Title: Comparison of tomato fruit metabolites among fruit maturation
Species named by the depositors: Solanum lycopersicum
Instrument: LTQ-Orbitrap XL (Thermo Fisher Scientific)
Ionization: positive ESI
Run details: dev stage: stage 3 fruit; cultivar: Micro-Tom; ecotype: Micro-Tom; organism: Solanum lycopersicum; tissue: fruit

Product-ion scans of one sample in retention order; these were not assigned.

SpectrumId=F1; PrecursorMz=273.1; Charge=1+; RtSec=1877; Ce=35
Ion m/z   INTENSITY
-------------------
272.8     1000

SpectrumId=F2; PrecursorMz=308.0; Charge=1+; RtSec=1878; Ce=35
Ion m/z   INTENSITY
-------------------
307.7     1000

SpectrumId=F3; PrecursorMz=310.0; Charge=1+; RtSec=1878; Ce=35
Ion m/z   INTENSITY
-------------------
309.7     1000

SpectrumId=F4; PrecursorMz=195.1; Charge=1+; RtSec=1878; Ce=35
Ion m/z   INTENSITY
-------------------
135.8     937
151.1     1000

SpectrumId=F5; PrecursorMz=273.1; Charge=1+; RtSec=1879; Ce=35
Ion m/z   INTENSITY
-------------------
272.8     1000

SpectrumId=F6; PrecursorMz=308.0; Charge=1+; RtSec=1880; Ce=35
Ion m/z   INTENSITY
-------------------
307.7     1000

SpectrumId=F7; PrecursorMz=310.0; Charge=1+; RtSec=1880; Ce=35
Ion m/z   INTENSITY
-------------------
309.7     1000

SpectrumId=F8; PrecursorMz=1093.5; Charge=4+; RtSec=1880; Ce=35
Ion m/z   INTENSITY
-------------------
1032.2    39
1035.9    41
1051.6    36
1052.7    36
1055.7    134
1056.5    56
1057.1    78
1057.9    41
1060.1    531
1063.7    42
1064.5    840
1088.3    144
1089.0    220
1364.8    42
1375.4    76
1380.8    260
1381.7    250
1413.0    75
1413.8    45
1418.3    352
1419.0    1000
1419.8    168

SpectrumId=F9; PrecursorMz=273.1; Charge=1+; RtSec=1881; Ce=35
Ion m/z   INTENSITY
-------------------
272.7     1000

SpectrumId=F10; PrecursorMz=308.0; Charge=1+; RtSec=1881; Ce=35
Ion m/z   INTENSITY
-------------------
307.7     1000

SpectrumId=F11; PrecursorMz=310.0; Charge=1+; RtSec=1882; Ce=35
Ion m/z   INTENSITY
-------------------
139.0     1
157.0     1
169.9     1
195.9     1
196.8     1
230.0     1
236.2     1
236.9     1
238.9     1
241.8     1
247.9     1
250.9     1
252.0     1
253.8     1
267.8     4
268.8     1
274.8     1
279.3     1
291.8     3
292.7     1
297.9     1
309.6     1000

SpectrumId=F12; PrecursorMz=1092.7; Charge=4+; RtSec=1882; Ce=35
Ion m/z   INTENSITY
-------------------
1031.9    39
1035.7    32
1053.3    52
1055.2    75
1056.0    83
1057.1    126
1057.9    72
1059.8    416
1060.6    163
1063.7    103
1064.4    737
1084.1    31
1084.9    31
1088.1    32
1088.8    431
1375.2    64
1380.7    168
1381.4    264
1382.3    48
1413.0    96
1418.3    406
1419.1    1000

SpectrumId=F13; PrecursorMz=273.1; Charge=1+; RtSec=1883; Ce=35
Ion m/z   INTENSITY
-------------------
272.8     1000

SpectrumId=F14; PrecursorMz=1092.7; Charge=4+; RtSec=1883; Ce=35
Ion m/z   INTENSITY
-------------------
1032.1    18
1036.2    20
1051.1    17
1053.0    47
1055.7    96
1057.1    67
1057.8    42
1059.4    46
1060.1    319
1064.0    296
1064.8    221
1084.1    32
1088.7    292
1375.2    43
1376.1    25
1381.0    242
1382.0    100
1385.1    17
1412.7    31
1413.6    48
1418.0    35
1419.0    1000

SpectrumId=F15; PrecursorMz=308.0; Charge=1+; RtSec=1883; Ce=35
Ion m/z   INTENSITY
-------------------
245.9     1
249.9     1
262.8     1
266.7     1
279.9     1
280.7     1
289.8     2
290.8     1
305.8     1
307.7     1000

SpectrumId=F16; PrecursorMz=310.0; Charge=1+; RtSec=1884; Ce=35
Ion m/z   INTENSITY
-------------------
140.9     1
158.0     1
197.8     1
212.0     1
214.0     1
251.9     1
256.9     1
264.3     1
267.7     4
268.8     1
282.0     1
291.2     1
292.0     2
292.8     2
294.7     1
309.6     1000

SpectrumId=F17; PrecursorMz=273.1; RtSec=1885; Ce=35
Ion m/z   INTENSITY
-------------------
272.7     1000

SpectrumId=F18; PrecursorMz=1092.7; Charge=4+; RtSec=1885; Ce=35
Ion m/z   INTENSITY
-------------------
1031.7    33
1051.0    24
1052.9    43
1055.8    100
1057.2    78
1059.8    274
1060.4    142
1064.0    297
1064.6    318
1084.3    41
1085.6    24
1088.1    32
1088.8    262
1369.5    26
1374.9    28
1375.8    32
1380.3    24
1381.2    349
1412.6    54
1413.6    38
1418.1    115
1419.0    1000

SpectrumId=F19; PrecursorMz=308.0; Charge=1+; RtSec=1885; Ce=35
Ion m/z   INTENSITY
-------------------
307.7     1000

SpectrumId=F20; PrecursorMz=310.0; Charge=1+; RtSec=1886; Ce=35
Ion m/z   INTENSITY
-------------------
144.9     1
154.0     1
180.8     1
195.9     1
204.2     1
245.8     1
246.8     1
250.1     1
251.8     1
265.0     1
265.8     1
281.8     1
286.3     1
291.7     3
292.7     1
300.7     1
309.7     1000

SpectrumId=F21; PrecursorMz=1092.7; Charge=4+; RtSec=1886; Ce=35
Ion m/z   INTENSITY
-------------------
1031.8    39
1036.0    27
1051.0    20
1053.1    25
1055.4    85
1056.1    36
1057.2    67
1059.7    248
1060.5    122
1063.9    173
1064.6    418
1088.2    80
1088.9    208
1343.7    23
1374.9    26
1375.6    27
1380.9    185
1381.7    122
1412.8    56
1413.6    30
1418.1    109
1419.0    1000

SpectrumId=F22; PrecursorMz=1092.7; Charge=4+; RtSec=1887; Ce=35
Ion m/z   INTENSITY
-------------------
1031.9    24
1053.5    32
1055.4    39
1056.0    53
1057.1    54
1057.8    27
1059.4    27
1060.1    353
1060.9    77
1063.8    37
1064.5    587
1084.2    28
1089.0    321
1375.7    45
1380.7    52
1381.4    292
1382.5    35
1413.0    97
1414.1    37
1418.3    79
1419.0    1000
1420.1    95

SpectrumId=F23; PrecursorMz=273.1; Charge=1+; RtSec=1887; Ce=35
Ion m/z   INTENSITY
-------------------
272.7     1000

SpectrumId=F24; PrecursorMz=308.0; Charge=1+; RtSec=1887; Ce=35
Ion m/z   INTENSITY
-------------------
164.8     1
168.9     1
179.9     1
182.1     1
205.9     1
229.9     1
245.0     1
248.8     1
257.9     1
261.9     1
266.7     1
271.9     1
279.9     1
287.9     1
290.7     1
307.7     1000

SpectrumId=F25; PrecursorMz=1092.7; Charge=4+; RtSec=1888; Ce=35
Ion m/z   INTENSITY
-------------------
1035.7    43
1052.8    38
1055.6    163
1057.2    92
1059.5    136
1060.3    340
1064.0    448
1064.7    288
1084.2    60
1088.4    157
1089.1    126
1369.5    32
1375.2    48
1376.1    29
1380.1    30
1381.0    289
1381.8    105
1413.1    109
1413.9    32
1418.0    67
1418.7    1000
1419.6    279

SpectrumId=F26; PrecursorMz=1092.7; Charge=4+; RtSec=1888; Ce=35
Ion m/z   INTENSITY
-------------------
1031.6    19
1036.0    19
1051.0    17
1055.5    58
1056.2    52
1057.1    46
1057.7    41
1060.2    304
1063.7    18
1064.5    485
1088.7    245
1089.6    40
1364.5    18
1375.2    25
1376.0    39
1381.1    236
1382.0    97
1412.9    39
1413.5    35
1414.2    26
1418.2    49
1419.1    1000

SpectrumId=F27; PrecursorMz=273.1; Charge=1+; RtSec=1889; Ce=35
Ion m/z   INTENSITY
-------------------
272.7     1000

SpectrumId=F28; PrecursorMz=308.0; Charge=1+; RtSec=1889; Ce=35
Ion m/z   INTENSITY
-------------------
163.2     1
190.9     1
227.1     1
233.8     1
249.7     1
256.8     1
262.8     1
266.7     1
271.8     1
279.8     1
284.8     1
289.2     1
290.0     3
290.9     1
296.8     1
307.6     1000

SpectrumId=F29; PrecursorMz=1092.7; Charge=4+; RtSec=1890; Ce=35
Ion m/z   INTENSITY
-------------------
1031.6    38
1036.1    37
1050.7    36
1052.7    46
1055.5    146
1056.3    51
1057.3    76
1059.4    94
1060.1    501
1063.6    24
1064.3    676
1083.8    29
1084.7    32
1086.0    30
1088.1    37
1088.7    337
1375.6    68
1380.9    374
1381.9    128
1413.1    108
1418.6    1000
1419.5    405

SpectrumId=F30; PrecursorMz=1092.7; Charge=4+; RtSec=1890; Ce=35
Ion m/z   INTENSITY
-------------------
1036.6    26
1051.0    20
1052.9    21
1053.6    27
1055.7    88
1056.9    50
1057.8    62
1060.3    334
1064.2    305
1064.9    265
1084.0    19
1084.8    31
1086.3    21
1088.6    159
1089.4    86
1375.5    37
1381.1    258
1382.0    100
1412.9    59
1413.7    40
1418.2    32
1419.1    1000

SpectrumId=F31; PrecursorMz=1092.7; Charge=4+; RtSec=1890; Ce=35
Ion m/z   INTENSITY
-------------------
1031.5    29
1036.0    45
1051.1    25
1053.0    40
1055.5    113
1056.7    23
1057.3    58
1059.3    33
1059.9    352
1064.2    511
1084.3    41
1088.2    116
1088.8    167
1343.1    24
1374.8    31
1375.6    42
1380.5    118
1381.2    185
1412.9    77
1413.6    31
1418.1    168
1418.7    1000

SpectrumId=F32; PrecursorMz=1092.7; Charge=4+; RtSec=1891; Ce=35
Ion m/z   INTENSITY
-------------------
1032.1    29
1032.8    18
1037.0    36
1052.1    36
1053.5    32
1056.5    115
1058.2    105
1060.8    351
1064.6    58
1065.2    542
1085.1    49
1087.2    21
1089.5    261
1344.3    18
1376.2    54
1376.8    49
1381.9    209
1382.7    163
1413.8    36
1414.4    47
1419.2    96
1420.0    1000

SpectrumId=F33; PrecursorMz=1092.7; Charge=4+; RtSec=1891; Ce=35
Ion m/z   INTENSITY
-------------------
1031.5    33
1036.0    34
1051.1    29
1052.4    19
1053.2    41
1055.8    109
1057.2    63
1057.8    25
1059.6    114
1060.3    302
1063.7    51
1064.5    522
1084.3    40
1088.4    108
1089.0    156
1375.4    37
1376.3    18
1381.3    308
1413.0    63
1413.9    29
1418.2    99
1419.0    1000

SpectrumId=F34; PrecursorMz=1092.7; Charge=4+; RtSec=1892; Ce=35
Ion m/z   INTENSITY
-------------------
1031.2    38
1050.6    33
1053.0    74
1055.1    32
1055.8    174
1057.3    150
1059.7    385
1060.3    269
1063.6    55
1064.3    1000
1065.2    37
1084.5    71
1087.9    50
1088.6    449
1374.6    35
1375.4    80
1380.8    326
1381.6    183
1412.6    100
1413.3    123
1418.4    869
1419.1    869

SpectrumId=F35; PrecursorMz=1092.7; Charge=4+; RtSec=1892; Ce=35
Ion m/z   INTENSITY
-------------------
1032.1    33
1035.9    18
1036.7    26
1051.4    26
1053.5    53
1056.0    142
1057.7    97
1060.3    352
1061.3    17
1064.1    65
1064.8    546
1084.9    34
1089.1    311
1343.7    20
1365.0    21
1375.8    54
1376.5    16
1381.7    344
1413.2    65
1414.0    51
1418.6    139
1419.4    1000

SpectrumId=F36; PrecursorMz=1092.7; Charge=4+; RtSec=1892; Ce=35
Ion m/z   INTENSITY
-------------------
1032.7    32
1036.8    29
1052.3    31
1054.2    38
1056.6    103
1057.7    20
1058.4    68
1060.9    309
1065.3    574
1085.3    46
1086.9    29
1089.6    237
1365.2    16
1370.7    16
1376.1    22
1376.8    27
1381.7    20
1382.5    310
1414.0    52
1414.6    36
1419.5    90
1420.1    1000

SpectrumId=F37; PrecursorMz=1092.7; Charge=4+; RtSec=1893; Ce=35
Ion m/z   INTENSITY
-------------------
1031.7    28
1036.0    31
1051.2    32
1053.1    29
1055.2    24
1055.9    92
1057.2    43
1059.1    26
1060.0    316
1060.9    23
1063.7    35
1064.4    449
1084.4    43
1088.4    155
1089.1    75
1375.7    38
1380.8    195
1381.6    152
1412.5    22
1413.2    67
1418.0    57
1418.9    1000

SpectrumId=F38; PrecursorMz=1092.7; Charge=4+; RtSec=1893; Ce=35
Ion m/z   INTENSITY
-------------------
1031.6    30
1036.0    40
1053.2    53
1055.6    82
1056.3    45
1057.5    109
1059.8    218
1060.6    178
1064.3    469
1065.2    134
1084.4    55
1088.1    28
1088.9    279
1375.0    31
1375.9    34
1380.6    41
1381.4    350
1412.5    24
1413.1    31
1413.9    42
1418.4    146
1419.2    1000

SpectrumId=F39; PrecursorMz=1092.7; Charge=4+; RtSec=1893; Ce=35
Ion m/z   INTENSITY
-------------------
1018.7    14
1031.6    25
1035.8    28
1048.0    20
1050.9    22
1052.9    51
1055.6    122
1057.2    107
1059.3    38
1059.9    326
1064.2    523
1083.9    30
1088.0    58
1088.6    176
1347.3    20
1374.8    31
1375.6    42
1380.8    208
1381.4    112
1412.4    27
1413.1    57
1418.7    1000

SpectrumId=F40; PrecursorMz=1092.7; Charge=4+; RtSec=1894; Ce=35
Ion m/z   INTENSITY
-------------------
1036.5    24
1052.0    30
1053.7    33
1056.4    144
1057.3    19
1058.0    97
1060.8    454
1065.1    688
1066.4    28
1085.2    73
1086.7    20
1089.4    306
1370.8    31
1376.3    59
1377.3    19
1381.5    40
1382.1    317
1403.4    21
1413.8    63
1414.5    71
1419.2    95
1420.0    1000

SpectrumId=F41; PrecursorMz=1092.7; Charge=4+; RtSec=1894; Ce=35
Ion m/z   INTENSITY
-------------------
1031.4    23
1048.5    27
1050.9    29
1052.9    45
1055.1    29
1055.9    79
1057.2    59
1058.0    21
1059.8    275
1060.5    100
1064.0    360
1064.7    256
1084.5    35
1088.6    302
1374.9    27
1375.7    35
1380.8    208
1381.5    139
1412.8    91
1413.8    33
1418.1    107
1418.9    1000

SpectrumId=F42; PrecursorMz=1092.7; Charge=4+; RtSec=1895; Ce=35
Ion m/z   INTENSITY
-------------------
1035.9    50
1051.0    54
1055.7    216
1056.6    49
1057.4    153
1059.7    213
1060.3    354
1061.2    50
1063.8    89
1064.5    1000
1084.3    52
1088.8    432
1089.6    63
1364.3    52
1376.4    45
1380.8    307
1381.6    303
1382.3    70
1413.0    136
1418.5    621
1419.2    783
1420.0    320

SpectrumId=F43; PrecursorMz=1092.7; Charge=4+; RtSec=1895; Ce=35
Ion m/z   INTENSITY
-------------------
1031.6    27
1035.6    35
1051.1    24
1052.8    32
1055.5    126
1056.9    39
1057.6    33
1059.9    313
1064.2    607
1065.4    24
1084.4    47
1088.1    81
1088.7    157
1359.9    21
1369.3    24
1375.2    37
1380.9    364
1402.9    18
1412.5    62
1413.2    68
1418.0    204
1418.8    1000

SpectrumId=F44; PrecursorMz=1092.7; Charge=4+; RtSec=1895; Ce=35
Ion m/z   INTENSITY
-------------------
1032.6    42
1036.9    36
1053.6    46
1056.2    85
1057.0    29
1058.1    80
1060.7    306
1061.6    36
1065.1    507
1066.3    28
1085.2    40
1086.8    34
1089.1    78
1089.7    184
1365.1    26
1376.4    70
1381.7    61
1382.4    289
1413.9    61
1414.6    48
1419.3    112
1420.0    1000

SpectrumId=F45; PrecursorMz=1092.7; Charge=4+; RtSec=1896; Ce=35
Ion m/z   INTENSITY
-------------------
1027.1    32
1031.5    50
1051.2    42
1053.4    35
1055.4    137
1056.3    42
1057.1    78
1058.0    39
1059.5    181
1060.3    304
1064.0    426
1064.7    367
1066.0    30
1084.8    35
1088.8    378
1375.6    43
1380.7    283
1381.6    217
1412.9    136
1414.0    42
1418.6    1000
1419.5    427

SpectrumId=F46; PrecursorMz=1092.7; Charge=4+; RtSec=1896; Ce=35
Ion m/z   INTENSITY
-------------------
1031.7    30
1036.1    37
1053.1    39
1055.7    106
1057.2    84
1059.9    210
1060.5    166
1063.8    48
1064.5    554
1084.4    35
1088.6    147
1089.2    129
1364.7    19
1375.4    46
1376.2    20
1381.0    234
1382.0    124
1413.1    76
1414.2    21
1418.1    70
1419.1    1000
1420.5    25

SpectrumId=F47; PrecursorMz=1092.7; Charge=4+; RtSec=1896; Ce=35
Ion m/z   INTENSITY
-------------------
1032.7    49
1036.9    39
1051.5    23
1053.2    27
1053.9    34
1056.3    99
1057.3    28
1058.1    96
1060.2    24
1060.8    373
1065.2    580
1085.1    52
1089.4    215
1090.0    35
1344.7    26
1376.3    39
1377.1    21
1381.6    53
1382.3    271
1413.8    82
1419.8    1000
1420.9    95

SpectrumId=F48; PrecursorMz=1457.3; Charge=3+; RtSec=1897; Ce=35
Ion m/z   INTENSITY
-------------------
1347.4    12
1374.9    23
1375.8    26
1380.8    95
1381.4    55
1401.3    27
1403.8    14
1406.5    23
1407.2    66
1408.2    15
1409.4    31
1410.1    15
1412.7    201
1413.6    112
1418.1    144
1418.9    1000
1420.0    19
1442.3    18
1445.1    36
1445.8    80
1450.6    104
1451.5    387

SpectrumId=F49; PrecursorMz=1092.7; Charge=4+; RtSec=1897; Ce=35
Ion m/z   INTENSITY
-------------------
1031.6    38
1035.9    41
1051.6    18
1053.4    17
1055.6    101
1056.7    24
1057.4    73
1059.6    168
1060.3    196
1063.6    56
1064.4    511
1084.3    39
1086.3    21
1088.7    287
1375.1    40
1380.3    34
1381.2    305
1385.0    17
1412.8    63
1413.8    28
1418.0    52
1418.9    1000

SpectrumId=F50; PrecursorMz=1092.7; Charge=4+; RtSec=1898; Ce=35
Ion m/z   INTENSITY
-------------------
1031.9    36
1036.2    30
1053.0    56
1055.6    95
1056.5    34
1057.4    73
1059.8    226
1060.6    163
1064.3    548
1065.3    74
1084.3    35
1088.7    243
1089.6    43
1343.4    26
1375.2    50
1381.3    313
1382.3    55
1413.0    73
1413.9    36
1418.2    72
1419.0    1000
1420.2    86

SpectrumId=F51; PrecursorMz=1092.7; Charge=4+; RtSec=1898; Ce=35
Ion m/z   INTENSITY
-------------------
1032.3    40
1048.5    18
1052.3    25
1053.9    39
1056.1    16
1056.7    86
1058.1    89
1060.5    197
1061.2    152
1064.5    57
1065.2    589
1085.3    24
1086.7    23
1089.5    294
1344.4    30
1376.2    40
1381.9    157
1382.5    127
1414.0    41
1414.7    34
1419.2    65
1420.0    1000

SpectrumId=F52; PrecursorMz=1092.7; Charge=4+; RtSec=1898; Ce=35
Ion m/z   INTENSITY
-------------------
1032.8    53
1052.3    44
1054.3    82
1056.6    77
1057.4    76
1058.4    100
1060.6    35
1061.2    508
1065.6    1000
1085.2    59
1085.9    33
1089.9    503
1344.9    31
1376.5    68
1377.2    67
1382.5    417
1383.2    183
1414.6    102
1415.5    31
1420.0    725
1420.7    930
1421.7    70

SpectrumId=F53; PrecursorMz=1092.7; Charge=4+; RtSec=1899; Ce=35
Ion m/z   INTENSITY
-------------------
1031.7    54
1036.1    79
1051.4    62
1052.7    54
1055.3    108
1056.1    84
1057.1    167
1059.6    264
1060.3    385
1063.7    110
1064.4    956
1084.4    104
1087.9    49
1088.7    431
1375.3    100
1380.8    330
1381.6    267
1412.8    80
1413.4    65
1418.5    1000
1419.3    875
1420.2    52

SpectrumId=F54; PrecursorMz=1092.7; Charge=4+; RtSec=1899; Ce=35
Ion m/z   INTENSITY
-------------------
1032.0    36
1036.1    45
1052.9    37
1055.6    63
1056.4    34
1057.3    77
1059.8    212
1060.5    125
1061.1    71
1064.5    646
1065.4    30
1081.9    27
1084.5    30
1088.8    248
1089.7    50
1381.1    210
1382.0    120
1412.8    42
1413.4    66
1418.5    129
1419.2    1000
1420.4    46

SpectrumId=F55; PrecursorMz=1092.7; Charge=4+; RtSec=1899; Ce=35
Ion m/z   INTENSITY
-------------------
1027.3    29
1035.9    44
1051.2    29
1052.6    49
1055.5    110
1057.1    75
1059.9    385
1063.6    57
1064.3    495
1081.8    21
1084.2    53
1085.9    26
1088.5    252
1375.0    39
1375.7    24
1381.0    318
1400.2    21
1409.1    23
1412.5    56
1413.3    68
1418.0    92
1418.7    1000

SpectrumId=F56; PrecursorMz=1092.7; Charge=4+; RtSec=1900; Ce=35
Ion m/z   INTENSITY
-------------------
1032.4    50
1053.7    52
1056.4    115
1057.5    26
1058.3    85
1060.5    244
1061.2    172
1065.1    595
1085.3    49
1086.7    47
1089.5    243
1090.3    27
1359.8    31
1370.9    36
1376.1    21
1376.9    30
1382.1    292
1383.0    62
1413.8    91
1414.9    49
1419.8    1000
1420.8    98

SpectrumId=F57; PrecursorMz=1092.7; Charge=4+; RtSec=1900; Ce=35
Ion m/z   INTENSITY
-------------------
1031.6    29
1035.9    33
1051.1    20
1052.8    25
1055.7    110
1056.9    34
1057.5    58
1059.3    39
1060.1    366
1063.6    26
1064.3    545
1084.1    37
1086.1    25
1088.7    240
1358.5    19
1375.2    49
1380.1    17
1381.3    315
1412.8    57
1413.7    61
1418.1    95
1418.9    1000

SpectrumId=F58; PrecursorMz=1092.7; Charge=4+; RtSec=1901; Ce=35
Ion m/z   INTENSITY
-------------------
1031.7    23
1036.3    40
1051.7    26
1052.8    22
1053.4    34
1055.6    66
1056.3    55
1057.5    94
1059.9    186
1060.6    174
1063.9    22
1064.6    569
1084.5    45
1088.5    148
1089.3    172
1375.8    46
1380.5    24
1381.5    376
1413.2    87
1414.1    20
1418.3    88
1419.1    1000

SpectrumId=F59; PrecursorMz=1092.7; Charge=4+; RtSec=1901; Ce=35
Ion m/z   INTENSITY
-------------------
1032.5    32
1036.6    31
1051.7    32
1053.8    34
1056.3    89
1057.9    84
1060.8    361
1064.5    50
1065.1    489
1085.3    39
1089.5    183
1090.4    27
1365.3    20
1376.4    50
1377.2    20
1382.2    311
1383.3    23
1410.4    20
1413.8    75
1414.6    30
1419.8    1000
1421.0    59

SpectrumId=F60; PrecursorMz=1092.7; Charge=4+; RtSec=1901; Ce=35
Ion m/z   INTENSITY
-------------------
1032.6    39
1037.1    32
1054.3    61
1056.8    97
1058.5    90
1060.6    65
1061.3    303
1062.3    24
1064.7    25
1065.5    522
1082.9    27
1085.3    51
1089.9    329
1090.9    21
1376.7    29
1377.5    24
1381.9    22
1382.7    301
1414.2    23
1414.9    51
1419.8    124
1420.6    1000

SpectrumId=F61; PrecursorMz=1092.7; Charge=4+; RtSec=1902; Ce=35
Ion m/z   INTENSITY
-------------------
1036.0    57
1052.6    45
1055.5    167
1057.2    50
1057.9    46
1059.8    413
1060.6    116
1064.0    327
1064.6    463
1084.5    51
1085.5    33
1086.9    33
1088.5    184
1089.2    170
1381.0    326
1382.0    104
1412.8    101
1413.9    49
1418.1    190
1418.7    1000
1419.5    331
1420.5    32

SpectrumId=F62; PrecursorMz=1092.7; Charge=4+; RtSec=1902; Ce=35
Ion m/z   INTENSITY
-------------------
1031.8    28
1036.3    39
1051.0    28
1053.1    49
1055.9    116
1057.4    66
1059.6    54
1060.3    353
1064.0    80
1064.6    520
1084.3    35
1088.8    301
1343.7    22
1369.9    23
1375.9    65
1380.6    41
1381.4    322
1382.5    30
1413.3    66
1414.1    27
1418.4    144
1419.1    1000

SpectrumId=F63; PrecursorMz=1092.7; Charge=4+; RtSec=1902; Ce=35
Ion m/z   INTENSITY
-------------------
1032.5    53
1037.2    33
1052.0    39
1053.5    44
1056.4    90
1057.3    33
1058.2    88
1060.6    328
1061.7    34
1065.1    567
1085.3    63
1089.4    330
1329.4    20
1376.5    67
1381.2    42
1382.2    298
1401.3    19
1413.4    39
1414.1    74
1419.3    221
1420.0    1000
1421.3    22
